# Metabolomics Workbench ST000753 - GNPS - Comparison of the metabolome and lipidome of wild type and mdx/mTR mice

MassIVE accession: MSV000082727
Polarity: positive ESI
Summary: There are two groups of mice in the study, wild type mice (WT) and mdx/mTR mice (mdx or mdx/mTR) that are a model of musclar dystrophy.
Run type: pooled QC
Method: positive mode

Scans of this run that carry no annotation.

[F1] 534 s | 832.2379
147.0655/2.1  207.0309/2.2  221.0837/9.6  266.9991/3.1  281.0510/16.8
295.1024/2.6  326.9638/1.6  341.0173/6.4  355.0695/43.7  369.1221/1.0
400.9843/2.2  415.0371/6.8  429.0885/10.3  489.0541/1.9  503.1078/10.3
577.1245/5.1  815.2105/3.3  829.5829/1.3  832.2377/100.0

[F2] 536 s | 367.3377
88.0744/1.6  88.1130/100.0  89.1162/33.8  145.1010/1.2  147.1180/1.3
159.1145/2.2  280.0897/1.4  322.3099/6.6  367.3374/27.1

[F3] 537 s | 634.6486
264.2686/0.9  265.2695/1.6  266.2835/13.9  268.2987/2.6  284.2918/2.5
291.2273/0.8  368.3853/5.1  616.6338/25.6  617.4241/1.5  634.6463/100.0

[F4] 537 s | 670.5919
135.1176/3.0  147.1190/7.4  161.1319/7.8  162.1335/4.8  229.1988/3.3
243.2148/4.4  244.2067/3.8  259.2390/3.0  301.2123/8.6  302.2222/8.2
341.3018/4.5  367.3322/5.6  368.3369/3.8  369.3071/3.4  369.3485/64.5
370.3527/100.0  383.3087/8.0  394.2883/3.7  397.3309/27.2  411.3452/15.3
425.3699/8.9  509.4572/4.9  523.4636/3.6  537.4828/6.0  551.4874/4.1
565.5156/4.6  635.5803/12.9  635.6021/24.1

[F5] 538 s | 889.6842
261.2217/2.1  262.2223/1.3  571.4692/1.6  572.4723/3.1  573.4881/2.2
574.4895/4.4  575.4999/2.9  576.5055/6.4  597.4899/3.5  598.4901/8.6
599.4984/2.1  600.5095/4.5  836.7192/2.9  853.7125/1.6  854.7291/100.0
871.7509/1.4  872.7436/1.7  889.6874/40.0

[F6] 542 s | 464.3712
59.0609/1.8  74.0975/56.2  88.1110/1.7  147.0579/3.1  166.0884/0.7
168.0816/1.3  186.2198/2.1  429.0836/4.3  447.2730/1.1  447.3992/2.2
447.4154/2.2  464.3771/100.0

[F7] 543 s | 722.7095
59.0626/15.1  161.1324/2.2  369.3528/38.2  397.2788/1.9  423.3445/5.3
425.3618/18.4  437.3569/2.2  449.3605/4.3  451.3745/2.0  463.3664/2.4
463.3852/3.3  477.3951/3.4  491.3995/3.1  505.4257/2.3  519.4506/2.1
521.4488/3.2  533.4550/2.4  547.4702/3.3  561.4861/5.7  575.5052/7.4
603.5477/2.8  607.5754/2.3  664.6541/3.4  671.5492/2.9  671.5837/2.0
705.4894/8.2  705.6140/4.2  722.7119/100.0

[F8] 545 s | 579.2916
301.1412/100.0  579.2910/19.1

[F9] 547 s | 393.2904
57.0731/3.1  58.0802/1.4  71.0883/3.4  113.0599/1.5  113.1340/3.7
114.1370/1.9  121.0274/1.8  122.0295/2.2  149.0224/81.0  150.0258/82.3
151.0274/46.8  167.0321/6.9  167.0410/2.3  168.0361/10.7  169.0370/14.4
262.1545/5.9  263.1526/4.7  280.1630/14.4  280.1751/6.4  281.1717/13.2
393.2914/100.0

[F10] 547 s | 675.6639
360.3517/17.6  640.6276/100.0  658.6423/2.5  675.6648/15.7

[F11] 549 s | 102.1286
57.0716/1.7  58.0679/3.7  60.0469/38.3  60.0836/30.8  61.0690/0.8
74.0981/2.5  84.0822/1.3  102.1284/100.0

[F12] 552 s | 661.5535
135.1188/2.3  147.1189/2.5  161.1372/2.4  175.1529/2.8  189.1480/2.2
243.2094/2.0  264.2682/3.9  265.2802/2.9  275.2018/3.4  278.2845/6.8
279.2888/4.6  287.2688/1.9  292.2951/5.7  293.2092/20.5  293.3006/4.3
361.3580/6.2  362.3602/4.0  363.3664/4.8  363.3750/3.5  367.3414/2.7
369.3494/85.4  383.3280/2.0  629.6258/2.6  641.5746/3.3  641.6265/7.8
642.6249/2.0  643.6381/100.0  661.5573/59.9

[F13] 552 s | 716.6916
59.0629/15.8  575.4991/0.7  699.5801/1.5  699.6111/1.2  714.4336/0.6
716.6904/100.0

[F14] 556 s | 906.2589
147.0654/1.5  207.0317/2.4  221.0846/8.3  266.9985/1.7  281.0517/9.2
295.1031/3.6  326.9653/0.6  341.0184/9.9  355.0699/26.3  369.1213/1.8
400.9827/1.6  415.0360/3.2  429.0884/37.7  475.0061/0.5  489.0544/1.9
503.1069/5.1  577.1221/1.9  651.1435/2.0  889.2330/4.4  903.3625/1.6
906.2560/100.0

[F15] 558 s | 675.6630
360.3515/14.6  640.6278/100.0  658.6387/2.7  675.6653/13.7

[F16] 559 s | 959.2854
59.0623/1.1  71.0622/6.8  88.1129/2.4  604.5436/1.6  605.5442/5.8
606.5311/1.1  606.5692/2.3  608.3824/1.7  650.5443/2.1  663.4510/2.9
663.4832/1.9  664.4576/10.0  680.6052/2.4  680.6312/2.3  681.4876/2.3
681.5220/1.2  681.6218/4.7  821.4553/1.0  822.4875/2.6  899.1404/1.9
899.4431/1.6  899.5259/2.5  899.6826/1.1  924.7521/3.3  941.4814/1.8
941.7835/2.0  942.6928/1.4  959.2826/100.0

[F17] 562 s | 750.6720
59.0628/0.5  88.1129/25.4  451.3793/3.7  453.3929/12.0  465.3907/1.7
467.4122/0.7  477.3938/6.4  479.4091/2.2  481.4326/0.7  491.4075/6.2
493.4213/1.0  505.4246/1.7  519.4406/0.9  533.4525/1.9  535.4761/0.6
547.4658/1.2  549.4872/1.5  561.4884/4.4  563.4995/1.1  575.5020/6.9
589.5161/1.7  603.5331/0.8  732.7222/0.5  733.6054/0.7  750.6673/100.0

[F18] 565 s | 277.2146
79.0527/6.8  81.0770/3.7  93.0686/3.0  98.9770/9.9  105.0702/3.1
107.0828/5.3  121.0990/3.4  135.1149/3.6  157.0177/12.2  158.0119/9.0
179.1296/4.1  179.1485/1.4  217.0498/1.5  260.2017/7.4  277.2172/100.0

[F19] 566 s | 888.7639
277.2147/7.4  543.4388/1.6  551.5027/1.5  567.4437/0.8  569.4547/3.1
573.4811/1.7  575.5009/12.0  576.5048/1.2  577.5178/19.8  587.4673/0.8
589.4809/26.2  591.4958/7.9  597.4869/2.4  599.5003/0.8  601.5200/2.3
603.5363/2.0  614.4844/1.0  615.4962/41.9  617.5106/1.2  853.7241/5.4
871.7369/73.7  888.7577/100.0

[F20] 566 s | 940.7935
201.1625/0.8  267.2095/1.9  285.2217/5.0  339.2897/1.4  341.3071/0.8
577.5158/8.3  595.4751/1.1  601.5146/1.4  603.5317/32.7  605.5494/3.3
619.5207/1.0  621.4868/5.2  623.5020/12.1  625.5157/3.1  627.5405/0.8
641.5111/1.7  649.5164/0.9  662.5560/1.4  667.5299/0.9  905.7571/78.1
922.7894/1.3  923.7599/5.7  940.7872/100.0

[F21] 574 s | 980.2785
147.0647/1.3  207.0313/1.9  221.0835/6.4  266.9986/0.8  281.0506/13.5
295.1018/3.1  326.9642/0.6  341.0172/6.7  355.0693/14.7  369.1217/2.0
400.9824/0.7  415.0355/4.2  429.0877/22.6  489.0550/0.7  503.1065/19.8
577.1243/0.7  651.1434/0.6  725.1635/1.0  963.2527/4.7  977.1498/1.4
980.2754/100.0

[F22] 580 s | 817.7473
261.2216/6.8  262.2236/4.2  263.2379/3.0  517.4233/24.2  518.4273/39.8
519.4410/59.3  520.4446/100.0  521.4567/46.1  522.4597/77.3  543.4382/12.3
544.4443/22.3  545.4570/13.8  546.4600/28.7  547.4707/5.7  548.4761/12.3
571.4716/12.8  572.4751/30.7  573.4861/11.1  574.4913/25.7  575.5031/2.5
576.5099/6.3  599.5024/34.4  600.5068/92.1  601.5199/6.2  602.5243/17.6
782.6722/16.3  800.6837/79.1  815.1014/4.7

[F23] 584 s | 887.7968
313.2734/2.5  314.2766/1.2  573.4877/1.1  574.4850/2.0  575.5010/54.8
576.5037/100.0  577.5137/19.4  578.5193/35.0  588.4630/1.2  589.4845/1.2
590.4866/2.2  600.5052/1.4  602.5239/1.3  603.5318/1.1  604.5378/2.3
613.4833/2.4  614.4843/5.8  852.7168/4.2  870.7211/43.0

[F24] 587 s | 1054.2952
147.0648/1.2  207.0323/1.9  221.0840/7.5  266.9997/1.1  281.0509/11.6
295.1035/3.8  326.9662/0.6  341.0177/5.1  355.0699/23.5  369.1224/2.5
400.9840/0.7  415.0361/3.7  429.0882/15.8  489.0558/1.0  503.1075/15.2
577.1264/5.2  799.1791/0.9  1021.2380/1.0  1037.2715/7.4  1050.9187/1.4
1054.2947/100.0

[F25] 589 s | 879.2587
184.0786/3.2  223.0608/5.1  224.0710/2.0  266.9995/3.2  281.0419/3.0
281.0612/2.1  297.0847/4.4  341.0128/9.2  355.0696/13.6  356.0665/9.2
357.0692/5.0  371.0997/17.4  372.1028/9.1  429.0786/4.2  445.1187/3.2
547.4655/2.3  571.4677/5.0  573.4930/6.8  575.5087/2.1  575.5203/2.1
595.4612/2.1  595.4835/2.4  597.4731/3.8  597.4967/6.9  797.6610/100.0
821.6639/3.1  868.7626/2.6  879.2492/35.4

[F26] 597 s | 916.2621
88.1132/5.8  267.0000/1.9  281.0460/4.0  282.0545/1.9  297.0783/1.7
339.2881/1.8  341.0186/3.5  355.0687/8.6  356.0684/3.6  371.0974/11.5
372.1000/3.9  373.0989/2.5  429.0897/5.0  430.0926/2.2  445.1200/6.6
447.1236/2.0  600.4907/1.7  601.5191/4.5  602.5183/8.7  603.5331/42.1
604.5345/100.0  605.5447/17.6  615.4977/2.2  616.5043/3.6  898.7582/18.4
899.7319/2.4  899.7626/4.8  916.2578/26.9

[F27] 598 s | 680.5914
295.2291/1.9  369.3494/31.4  439.2045/2.6  495.2623/15.8  551.3258/17.0
607.3857/30.6  663.4520/100.0  663.5724/7.0

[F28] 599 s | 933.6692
337.2642/1.2  587.5065/4.7  588.5092/10.9  597.4764/3.7  609.4814/2.0
610.5872/2.9  611.5003/5.3  611.5315/1.1  611.5992/2.8  612.4839/2.0
612.5205/4.8  613.6097/1.9  634.4763/1.2  648.5066/2.5  660.5314/1.4
851.6824/2.2  851.7209/3.2  873.5942/1.0  875.7031/100.0  875.7842/1.5
915.8365/17.3  916.7139/1.3  916.7482/3.3  916.7808/2.3  926.7175/2.7
930.8100/1.9  933.6639/97.7

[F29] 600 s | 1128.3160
147.0650/0.9  207.0304/1.6  221.0833/6.2  266.9979/0.8  281.0507/7.8
295.1031/3.4  341.0176/4.4  355.0693/18.2  369.1212/2.5  400.9839/0.6
415.0350/2.2  429.0880/20.8  489.0537/0.9  503.1074/8.9  577.1253/3.1
651.1398/1.9  873.2008/0.7  1095.2548/1.1  1111.2867/8.1  1124.7109/1.3
1128.3120/100.0

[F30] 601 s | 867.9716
88.1129/54.9  89.1151/29.6  549.4793/12.1  550.4860/26.2  552.5042/12.1
553.5248/16.2  563.7898/63.6  564.8034/93.8  565.8012/24.6  578.5167/71.8
579.5267/100.0  579.5674/12.4  580.5181/67.5  580.5464/50.6  585.5665/12.5
593.5058/12.6  594.5353/12.6  599.5100/16.9  608.5616/25.5  611.8535/17.0
611.8805/27.7  612.8722/44.7  612.9108/17.0  799.6804/38.9  799.7065/24.3
807.7198/19.6  849.7250/20.1  850.7581/37.6
